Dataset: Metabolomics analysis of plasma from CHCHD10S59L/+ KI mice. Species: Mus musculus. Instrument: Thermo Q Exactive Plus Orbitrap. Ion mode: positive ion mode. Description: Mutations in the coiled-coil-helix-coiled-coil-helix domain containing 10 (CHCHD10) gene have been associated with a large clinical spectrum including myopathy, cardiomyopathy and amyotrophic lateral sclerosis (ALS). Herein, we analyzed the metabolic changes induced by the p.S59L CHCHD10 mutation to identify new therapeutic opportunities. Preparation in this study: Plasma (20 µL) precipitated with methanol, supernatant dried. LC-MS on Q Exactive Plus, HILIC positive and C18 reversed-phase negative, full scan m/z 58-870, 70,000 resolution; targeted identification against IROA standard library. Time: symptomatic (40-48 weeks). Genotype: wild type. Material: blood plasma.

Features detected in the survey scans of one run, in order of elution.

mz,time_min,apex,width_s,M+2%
489.000,11.99,2.9e5,37,-
212.104,12.02,3.5e5,4,-
72.082,12.02,5.0e5,2,-
143.997,12.03,7.2e5,16,-
428.206,12.04,1.5e6,4,3
61.041,12.04,5.8e5,3,-
86.061,12.04,5.3e5,3,-
438.227,12.04,3.8e5,4,-
468.237,12.05,1.1e6,4,6
104.108,12.06,1.5e6,3,-
162.113,12.06,9.7e5,3,-
144.102,12.06,5.4e5,3,-
132.077,12.06,4.3e5,2,-
170.118,12.06,3.3e5,3,-
111.056,12.06,3.1e5,2,-
86.061,12.07,4.8e5,2,-
276.120,12.08,3.3e5,4,-
143.997,12.08,7.6e5,2,-
456.782,12.11,3.1e5,4,-
420.180,12.12,4.9e5,4,-
241.155,12.12,3.5e5,44,-
476.291,12.13,1.1e6,6,-
143.997,12.13,9.0e5,37,-
112.076,12.14,5.1e5,17,-
475.789,12.15,1.8e6,6,-
474.782,12.15,5.6e5,4,-
104.108,12.16,2.1e6,1,-
162.113,12.16,1.2e6,2,-
144.102,12.16,6.9e5,2,-
132.077,12.16,5.0e5,1,-
303.885,12.16,4.2e5,1,-
111.056,12.16,3.9e5,2,-
170.118,12.16,3.6e5,2,-
349.018,12.16,3.1e5,1,-
83.061,12.17,1.2e6,295,-
104.108,12.20,1.5e6,1,-
81.046,12.20,4.3e5,2,-
114.092,12.20,4.8e5,12,-
469.789,12.23,9.7e5,7,-
112.076,12.23,4.7e5,2,-
